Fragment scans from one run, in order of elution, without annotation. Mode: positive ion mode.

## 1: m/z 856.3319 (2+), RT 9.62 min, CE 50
ABUNDANT: 261.0883
LESS ABUNDANT: 1430.2830, 176.0664, 174.1497, 167.3670, 154.9419

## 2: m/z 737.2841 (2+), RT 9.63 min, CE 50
ABUNDANT: 261.0877
LOW ABUNDANCE: 499.1857, 157.1334

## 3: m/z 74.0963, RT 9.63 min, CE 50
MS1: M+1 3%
ABUNDANT: 74.0964
LESS ABUNDANT: 46.0651

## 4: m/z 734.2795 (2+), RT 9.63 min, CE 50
ABUNDANT: 515.1511, 277.0532, 239.1062
LESS ABUNDANT: 228.4238
LOW ABUNDANCE: 1033.1494, 295.0619

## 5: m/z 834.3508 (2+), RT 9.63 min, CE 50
ABUNDANT: 239.1059
LOW ABUNDANCE: 1579.4960, 719.0189, 360.2123, 353.4276, 240.1037, 233.2872, 219.7405, 197.9122

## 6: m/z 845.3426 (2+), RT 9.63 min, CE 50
ABUNDANT: 261.0877, 239.1057
LESS ABUNDANT: 1164.5426, 499.1812, 262.0963, 237.8622
LOW ABUNDANCE: 1365.5164

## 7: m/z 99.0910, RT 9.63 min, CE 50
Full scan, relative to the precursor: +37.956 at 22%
ABUNDANT: 97.3973, 68.3660, 62.7462, 50.9461

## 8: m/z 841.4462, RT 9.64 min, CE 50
ABUNDANT: 526.4736, 379.2146, 210.7196, 134.1520, 133.3878, 99.5985

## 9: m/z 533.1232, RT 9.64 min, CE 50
ABUNDANT: 295.0254
LOW ABUNDANCE: 533.1237, 336.0522, 293.0093, 264.9797

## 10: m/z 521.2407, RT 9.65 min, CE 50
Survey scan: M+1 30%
ABUNDANT: 397.8457, 392.7408, 283.0707, 85.4975

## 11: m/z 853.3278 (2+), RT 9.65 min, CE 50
ABUNDANT: 277.0613, 239.1060
LESS ABUNDANT: 515.1515
LOW ABUNDANCE: 1512.6287, 616.1862, 516.1539, 352.8319, 278.0666, 240.1089, 228.4149

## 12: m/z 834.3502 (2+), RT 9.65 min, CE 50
ABUNDANT: 239.1059
LESS ABUNDANT: 240.1092
LOW ABUNDANCE: 1267.4418, 569.1888, 314.3112, 228.4282, 187.9977

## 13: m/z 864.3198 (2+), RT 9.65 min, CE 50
ABUNDANT: 277.0631, 261.0877
LESS ABUNDANT: 1665.4241, 746.0087, 370.4780, 314.4042

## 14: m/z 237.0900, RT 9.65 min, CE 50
ABUNDANT: 128.0944, 97.0762
LESS ABUNDANT: 237.0921, 192.0566, 121.9716

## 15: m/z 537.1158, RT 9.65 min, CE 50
ABUNDANT: 299.0175
LESS ABUNDANT: 297.0199
LOW ABUNDANCE: 537.1170, 496.8510, 463.1401, 454.9445, 298.0223, 274.0130, 158.0264, 109.1413

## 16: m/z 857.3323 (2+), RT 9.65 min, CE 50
ABUNDANT: 1084.4761, 947.8649, 787.8217, 261.0882, 228.4348, 206.6026

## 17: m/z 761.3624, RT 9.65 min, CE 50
ABUNDANT: 435.1103, 415.2627, 380.3011, 283.0688, 239.1420, 239.1075, 176.8200

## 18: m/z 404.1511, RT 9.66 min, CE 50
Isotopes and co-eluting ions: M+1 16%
ABUNDANT: 239.1057
LESS ABUNDANT: 131.1184, 74.0235
LOW ABUNDANCE: 184.8797, 164.8417, 152.0378, 88.0763, 87.0027

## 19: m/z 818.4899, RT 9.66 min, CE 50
ABUNDANT: 595.1763, 440.2476, 95.0000

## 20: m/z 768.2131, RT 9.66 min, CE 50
ABUNDANT: 530.1255, 292.0282
LESS ABUNDANT: 293.0255, 262.0075
LOW ABUNDANCE: 579.8113, 180.9606, 138.0607, 127.1220, 115.0742, 113.8686

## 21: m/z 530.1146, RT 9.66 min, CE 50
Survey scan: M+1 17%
ABUNDANT: 293.0243, 263.0096, 262.0068
LESS ABUNDANT: 311.0280, 292.0201, 253.2881, 157.1350

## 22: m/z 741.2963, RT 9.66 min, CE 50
ABUNDANT: 263.0842, 262.0912, 261.0877, 247.0923, 239.1080
LESS ABUNDANT: 626.8763, 302.6847, 265.0995, 131.1177

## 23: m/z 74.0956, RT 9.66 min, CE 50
ABUNDANT: 74.0964
LESS ABUNDANT: 46.0651
LOW ABUNDANCE: 56.0495, 44.0495

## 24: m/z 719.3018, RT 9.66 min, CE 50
ABUNDANT: 241.1022, 240.1084, 239.1066
LESS ABUNDANT: 539.3740, 348.9214, 269.8036, 243.1057, 242.1071, 131.1189, 88.0764

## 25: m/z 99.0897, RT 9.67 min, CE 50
ABUNDANT: 74.1429, 69.9867, 69.7356, 69.2088, 59.3608, 46.9457

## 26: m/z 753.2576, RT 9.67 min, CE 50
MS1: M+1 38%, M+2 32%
ABUNDANT: 277.0616
LOW ABUNDANCE: 515.1501

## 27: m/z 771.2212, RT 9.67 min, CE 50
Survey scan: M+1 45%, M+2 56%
ABUNDANT: 295.0256
LESS ABUNDANT: 533.1238
LOW ABUNDANCE: 336.0539, 293.0085, 264.9793, 234.9685

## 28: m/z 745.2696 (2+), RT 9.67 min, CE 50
ABUNDANT: 1423.7156, 822.7011, 302.2908, 261.0884, 228.4229

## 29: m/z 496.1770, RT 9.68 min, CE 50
ABUNDANT: 413.3244, 277.0521, 239.1065, 82.0122

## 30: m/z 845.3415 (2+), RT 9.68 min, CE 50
ABUNDANT: 876.1560, 528.5046, 261.0869, 239.1064, 225.9660

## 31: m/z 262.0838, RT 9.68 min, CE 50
ABUNDANT: 158.1364, 63.0775

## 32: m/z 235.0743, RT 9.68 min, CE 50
ABUNDANT: 235.0759, 133.7960, 126.0791, 109.6724, 57.3280, 51.3128

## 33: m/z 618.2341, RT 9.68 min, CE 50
ABUNDANT: 558.7366, 505.0756, 172.7301, 94.7129, 65.5819

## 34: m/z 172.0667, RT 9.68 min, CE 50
ABUNDANT: 77.0274, 60.0566
LESS ABUNDANT: 130.0308, 107.0654

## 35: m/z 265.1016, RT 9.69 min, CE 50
ABUNDANT: 247.0920
LESS ABUNDANT: 114.0723
LOW ABUNDANCE: 193.7025, 80.2992, 62.8140

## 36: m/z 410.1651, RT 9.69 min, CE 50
ABUNDANT: 239.1059
LESS ABUNDANT: 180.8824, 131.1182, 77.9749, 77.0276

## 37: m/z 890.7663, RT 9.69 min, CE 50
ABUNDANT: 421.0604, 406.9759, 262.8969, 203.8872

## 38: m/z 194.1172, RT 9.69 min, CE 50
ABUNDANT: 194.1202, 166.9751, 135.0451, 133.9855, 69.0213

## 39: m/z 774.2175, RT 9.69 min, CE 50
ABUNDANT: 536.1251, 298.0210, 297.0217, 296.0245
LESS ABUNDANT: 295.0224, 124.0685, 94.0184, 81.8997

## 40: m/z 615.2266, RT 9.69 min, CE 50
ABUNDANT: 556.5372, 515.1536, 356.7282, 277.0532, 239.1063
LESS ABUNDANT: 172.7874

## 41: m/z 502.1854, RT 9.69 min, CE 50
ABUNDANT: 264.0878, 263.0854, 262.0916, 261.0883, 246.0957, 239.1064
LESS ABUNDANT: 461.4798

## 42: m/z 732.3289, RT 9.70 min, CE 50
ABUNDANT: 229.0843, 228.4192, 201.9742, 178.0942

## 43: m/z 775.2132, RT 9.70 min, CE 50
ABUNDANT: 537.1168, 299.0179, 297.0215
LESS ABUNDANT: 397.3201, 365.4285, 298.0227, 283.1412, 187.1493, 101.9621

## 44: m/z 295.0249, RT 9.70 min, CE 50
ABUNDANT: 295.0259
LOW ABUNDANCE: 260.8453, 123.4430, 82.3154, 74.4272, 73.9706, 68.3879, 65.4811

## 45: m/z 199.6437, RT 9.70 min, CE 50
ABUNDANT: 74.0963, 70.0651

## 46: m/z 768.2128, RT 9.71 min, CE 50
ABUNDANT: 531.1291, 293.0265, 292.0273
LESS ABUNDANT: 97.0669, 85.0915

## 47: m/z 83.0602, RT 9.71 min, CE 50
ABUNDANT: 42.0338
LESS ABUNDANT: 83.0605

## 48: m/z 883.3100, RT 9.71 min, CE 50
ABUNDANT: 632.2949, 215.0247, 215.0000, 163.1803

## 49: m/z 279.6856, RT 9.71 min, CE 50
ABUNDANT: 279.6861, 239.5379, 230.6366, 228.4177, 204.4456, 197.6941, 165.2357, 104.3109, 92.8017, 90.9019

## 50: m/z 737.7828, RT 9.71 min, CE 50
ABUNDANT: 261.0878
LOW ABUNDANCE: 262.0907, 157.1334

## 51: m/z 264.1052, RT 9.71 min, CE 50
ABUNDANT: 246.0956
LESS ABUNDANT: 163.4247, 103.9358, 74.8087, 72.7170

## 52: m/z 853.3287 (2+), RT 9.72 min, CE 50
ABUNDANT: 277.0615, 239.1060
LOW ABUNDANCE: 562.5609, 515.1507, 480.9284, 321.2060, 255.3153, 240.1096

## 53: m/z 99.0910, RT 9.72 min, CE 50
ABUNDANT: 99.0917, 81.0010, 62.7290, 59.4106

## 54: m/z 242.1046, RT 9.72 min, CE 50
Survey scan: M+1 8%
ABUNDANT: 195.0300, 156.0366, 133.1229, 131.1180, 99.0926, 88.0757, 84.0806, 70.0651

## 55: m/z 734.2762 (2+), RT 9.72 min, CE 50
ABUNDANT: 515.1513, 277.0532, 239.1064
LOW ABUNDANCE: 1462.7913, 1239.7554, 1136.9012, 362.3596, 257.3880

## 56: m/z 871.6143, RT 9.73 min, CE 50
ABUNDANT: 696.2700, 645.3491, 515.4322, 336.6656, 323.2979, 105.9213

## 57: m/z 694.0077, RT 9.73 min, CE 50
ABUNDANT: 460.6730, 356.5506, 261.4480, 228.4328, 217.4922, 77.8197, 76.8309

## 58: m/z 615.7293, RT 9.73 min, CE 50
ABUNDANT: 515.1522, 277.0532, 239.1057
LESS ABUNDANT: 449.0649, 355.7193

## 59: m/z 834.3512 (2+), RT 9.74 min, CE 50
ABUNDANT: 239.1061
LOW ABUNDANCE: 1544.7692, 1172.4563, 942.4901, 450.2558, 340.9181, 240.1100, 196.1926, 152.0371

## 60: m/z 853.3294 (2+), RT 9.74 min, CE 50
ABUNDANT: 277.0623, 239.1060
LESS ABUNDANT: 616.1793, 557.1631, 515.1545, 498.1512, 240.1094
LOW ABUNDANCE: 381.3861, 278.0627, 245.2043

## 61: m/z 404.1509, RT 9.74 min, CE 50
ABUNDANT: 239.1066
LESS ABUNDANT: 167.6284, 159.7529, 102.2833, 75.0267

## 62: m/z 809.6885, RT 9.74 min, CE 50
ABUNDANT: 542.8376, 465.5066, 444.8565, 423.2262, 404.3311, 117.0978

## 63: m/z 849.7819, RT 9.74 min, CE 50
ABUNDANT: 325.6085, 280.3207, 105.7327, 103.2400

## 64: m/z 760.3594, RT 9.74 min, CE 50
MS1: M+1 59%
ABUNDANT: 239.1055
LESS ABUNDANT: 644.6342, 527.9387, 163.9083, 107.0787

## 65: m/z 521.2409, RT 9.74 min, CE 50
ABUNDANT: 399.9291, 283.0692, 126.9142, 80.0742

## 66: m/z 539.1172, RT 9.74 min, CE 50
ABUNDANT: 301.0195
LESS ABUNDANT: 539.1199, 128.0945
LOW ABUNDANCE: 371.2223, 299.0080, 270.9737, 239.1066

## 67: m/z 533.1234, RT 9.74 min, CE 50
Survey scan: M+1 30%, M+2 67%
ABUNDANT: 296.0244, 295.0256
LOW ABUNDANCE: 337.0520, 294.0095, 235.9672

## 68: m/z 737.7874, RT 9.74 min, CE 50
ABUNDANT: 261.0879
LOW ABUNDANCE: 262.0906, 157.1335

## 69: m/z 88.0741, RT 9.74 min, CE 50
ABUNDANT: 88.0756, 70.0654
LESS ABUNDANT: 78.1847, 66.2984, 64.4627, 55.4333, 43.0179

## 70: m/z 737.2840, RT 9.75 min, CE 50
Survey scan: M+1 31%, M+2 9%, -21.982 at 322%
ABUNDANT: 261.0878
LOW ABUNDANCE: 157.1334

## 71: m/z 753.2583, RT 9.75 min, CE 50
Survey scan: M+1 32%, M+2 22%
ABUNDANT: 277.0615
LOW ABUNDANCE: 515.1516

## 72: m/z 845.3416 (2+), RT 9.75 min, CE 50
ABUNDANT: 261.0874, 239.1055
LESS ABUNDANT: 499.1829
LOW ABUNDANCE: 1460.8237, 1210.8794, 1097.9288, 941.3444, 640.1293, 609.3380, 175.3560

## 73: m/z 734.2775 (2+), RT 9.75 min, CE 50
ABUNDANT: 515.1527, 277.0533, 239.1058
LESS ABUNDANT: 517.1502, 516.1582, 411.6622, 398.9865, 240.1087
LOW ABUNDANCE: 318.0832, 228.9723

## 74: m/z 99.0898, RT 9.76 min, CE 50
ABUNDANT: 75.6220, 74.9957, 53.0458, 53.0348, 40.7698

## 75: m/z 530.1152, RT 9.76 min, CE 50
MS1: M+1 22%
ABUNDANT: 295.0242, 294.0244, 293.0245, 264.0035, 262.0085, 157.1333

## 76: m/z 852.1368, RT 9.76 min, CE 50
ABUNDANT: 798.8909, 527.9714, 422.0034, 147.5978, 132.4097

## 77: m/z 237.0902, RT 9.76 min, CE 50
ABUNDANT: 128.0945, 97.0763
LESS ABUNDANT: 237.0927, 192.0563

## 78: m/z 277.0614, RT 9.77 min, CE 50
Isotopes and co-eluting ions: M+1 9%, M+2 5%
ABUNDANT: 277.0617
LOW ABUNDANCE: 121.7485

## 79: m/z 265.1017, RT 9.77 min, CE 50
ABUNDANT: 247.0917
LESS ABUNDANT: 114.0725
LOW ABUNDANCE: 222.4269, 87.1707, 60.5126, 52.7737

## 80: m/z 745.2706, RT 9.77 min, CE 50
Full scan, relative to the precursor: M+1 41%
ABUNDANT: 277.0609, 261.0885
LESS ABUNDANT: 110.0302, 108.5137, 81.6159

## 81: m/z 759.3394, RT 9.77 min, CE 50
ABUNDANT: 283.0696
LESS ABUNDANT: 261.0874, 239.1065
LOW ABUNDANCE: 595.3519, 283.1060, 212.1018

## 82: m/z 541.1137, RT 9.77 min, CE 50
ABUNDANT: 303.0173
LESS ABUNDANT: 541.1170, 128.0951
LOW ABUNDANCE: 212.9445, 184.0926, 97.0764

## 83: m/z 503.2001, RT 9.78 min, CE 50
ABUNDANT: 247.0921, 239.1060
LOW ABUNDANCE: 417.6538, 265.1034, 263.0854, 261.0865, 237.2237, 191.9120, 70.8771

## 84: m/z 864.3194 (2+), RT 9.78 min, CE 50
ABUNDANT: 277.0618, 261.0876
LESS ABUNDANT: 262.0893
LOW ABUNDANCE: 900.2095, 712.0277, 499.1909, 225.9960, 204.2794, 176.6561, 162.1372

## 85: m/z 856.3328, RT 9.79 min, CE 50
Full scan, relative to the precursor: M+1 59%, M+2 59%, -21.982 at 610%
ABUNDANT: 261.0867, 239.1041, 228.4358
LESS ABUNDANT: 287.6254, 214.1642, 120.2632

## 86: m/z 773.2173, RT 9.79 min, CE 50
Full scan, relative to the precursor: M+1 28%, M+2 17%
ABUNDANT: 298.0217, 297.0218
LESS ABUNDANT: 536.1203, 535.1284, 296.0256, 295.0255
LOW ABUNDANCE: 341.1039

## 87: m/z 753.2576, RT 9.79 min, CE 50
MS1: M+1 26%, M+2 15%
ABUNDANT: 691.3670, 280.0620, 279.0613, 278.0597, 277.0598

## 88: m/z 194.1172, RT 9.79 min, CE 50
ABUNDANT: 194.1180, 135.0442, 107.0493, 58.0653
LESS ABUNDANT: 115.9382

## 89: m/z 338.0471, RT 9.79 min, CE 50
ABUNDANT: 94.7614, 76.7383, 51.3499, 51.0668

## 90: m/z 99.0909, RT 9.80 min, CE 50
ABUNDANT: 64.1171, 46.5001, 43.9701

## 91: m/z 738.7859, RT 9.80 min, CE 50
ABUNDANT: 262.0908, 261.0879
LESS ABUNDANT: 263.0840
LOW ABUNDANCE: 157.1331

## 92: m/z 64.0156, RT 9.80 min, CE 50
ABUNDANT: 48.3554, 40.3571

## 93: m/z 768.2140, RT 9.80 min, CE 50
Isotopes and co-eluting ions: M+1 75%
ABUNDANT: 530.1271, 292.0284
LESS ABUNDANT: 387.1991
LOW ABUNDANCE: 609.4389, 157.1359, 151.0357

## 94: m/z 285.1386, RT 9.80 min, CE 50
ABUNDANT: 241.1026, 240.1084
LESS ABUNDANT: 239.1064, 131.1181, 105.0937

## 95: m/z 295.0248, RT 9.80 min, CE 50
ABUNDANT: 295.0257
LESS ABUNDANT: 293.0123
LOW ABUNDANCE: 155.9836, 97.9798, 68.0445, 65.8908

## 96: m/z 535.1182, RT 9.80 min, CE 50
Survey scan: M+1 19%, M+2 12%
ABUNDANT: 299.0141, 297.0220
LESS ABUNDANT: 113.8221
LOW ABUNDANCE: 249.7214, 67.4488

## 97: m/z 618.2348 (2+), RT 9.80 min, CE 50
ABUNDANT: 764.4432, 390.3327, 303.3349, 261.0893, 228.4362, 221.3699
LESS ABUNDANT: 179.2729

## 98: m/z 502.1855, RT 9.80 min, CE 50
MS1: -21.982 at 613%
ABUNDANT: 264.0878, 263.0868, 262.0912, 261.0887, 246.0955
LESS ABUNDANT: 467.5034, 158.1369, 92.9845, 69.0317

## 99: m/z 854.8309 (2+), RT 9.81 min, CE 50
ABUNDANT: 616.1826, 498.1467, 388.1217, 239.1057

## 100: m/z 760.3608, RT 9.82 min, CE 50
ABUNDANT: 284.0722, 283.0699
LESS ABUNDANT: 261.0889, 239.1053
LOW ABUNDANCE: 483.5387, 451.4419, 284.0227, 275.3051, 217.1874

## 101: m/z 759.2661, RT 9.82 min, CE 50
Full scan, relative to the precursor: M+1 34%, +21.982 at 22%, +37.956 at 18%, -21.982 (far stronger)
ABUNDANT: 283.0697
LOW ABUNDANCE: 467.8868, 283.1111, 283.0284, 261.0891, 239.1070

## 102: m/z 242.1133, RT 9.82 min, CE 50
ABUNDANT: 132.1221, 89.0793, 88.0758, 85.0842, 71.0685, 70.0651

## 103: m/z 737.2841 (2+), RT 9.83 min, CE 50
ABUNDANT: 261.0879
LOW ABUNDANCE: 157.1335

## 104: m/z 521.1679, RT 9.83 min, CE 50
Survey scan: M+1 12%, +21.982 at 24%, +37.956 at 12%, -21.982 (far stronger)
ABUNDANT: 283.0693
LOW ABUNDANCE: 283.1049, 269.6146, 261.0892, 125.1799, 94.1356, 79.5650, 74.1114, 68.3070, 63.6354

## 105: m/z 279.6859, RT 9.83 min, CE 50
ABUNDANT: 206.1526, 120.0817, 112.8543, 84.0808, 58.0651

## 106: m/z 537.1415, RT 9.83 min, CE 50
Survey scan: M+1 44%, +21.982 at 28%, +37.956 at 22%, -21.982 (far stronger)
ABUNDANT: 319.5154, 299.0449, 206.1550, 90.8904, 77.5677

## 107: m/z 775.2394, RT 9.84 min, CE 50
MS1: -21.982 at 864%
ABUNDANT: 673.5035, 465.9153, 371.8486, 299.0438, 253.0175

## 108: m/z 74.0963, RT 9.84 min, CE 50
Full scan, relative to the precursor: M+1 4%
ABUNDANT: 74.0964
LESS ABUNDANT: 46.0651

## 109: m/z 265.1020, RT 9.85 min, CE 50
ABUNDANT: 247.0933, 107.0781, 70.9071, 50.1334
LESS ABUNDANT: 219.5937, 163.7574, 66.1731

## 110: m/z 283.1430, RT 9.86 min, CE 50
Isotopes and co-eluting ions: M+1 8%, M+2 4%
ABUNDANT: 173.8936, 126.8934, 92.2057, 65.5412

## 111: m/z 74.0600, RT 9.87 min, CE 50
ABUNDANT: 46.0651

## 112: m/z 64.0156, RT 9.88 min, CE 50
ABUNDANT: 51.6434

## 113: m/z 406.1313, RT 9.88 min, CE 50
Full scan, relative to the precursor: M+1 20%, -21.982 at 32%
ABUNDANT: 406.1327
LESS ABUNDANT: 372.0718, 325.2435, 166.2320, 157.6149, 110.2191

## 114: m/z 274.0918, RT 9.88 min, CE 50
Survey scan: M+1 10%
ABUNDANT: 267.8993, 137.1361, 130.0506, 97.0282

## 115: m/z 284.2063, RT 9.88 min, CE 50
ABUNDANT: 240.1085, 239.1064
LESS ABUNDANT: 158.8201, 131.1190

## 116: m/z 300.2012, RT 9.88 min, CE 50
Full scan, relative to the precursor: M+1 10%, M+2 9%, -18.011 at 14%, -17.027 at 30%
ABUNDANT: 271.1764, 225.3185, 89.0602, 63.6306, 62.5243, 60.1426, 59.4927, 58.4519

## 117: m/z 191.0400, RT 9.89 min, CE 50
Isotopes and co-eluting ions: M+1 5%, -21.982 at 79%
ABUNDANT: 191.0397
LESS ABUNDANT: 175.1096, 103.8751, 97.0504, 53.9153

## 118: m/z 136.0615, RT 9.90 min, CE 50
ABUNDANT: 136.0617
LOW ABUNDANCE: 89.0988

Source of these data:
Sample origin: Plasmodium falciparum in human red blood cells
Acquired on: Thermo Orbitrap Exploris 240
Dose: 41 µM
Time: 12 h
Material: red blood cells
Strain: PfD7-GFP
Health: infected
This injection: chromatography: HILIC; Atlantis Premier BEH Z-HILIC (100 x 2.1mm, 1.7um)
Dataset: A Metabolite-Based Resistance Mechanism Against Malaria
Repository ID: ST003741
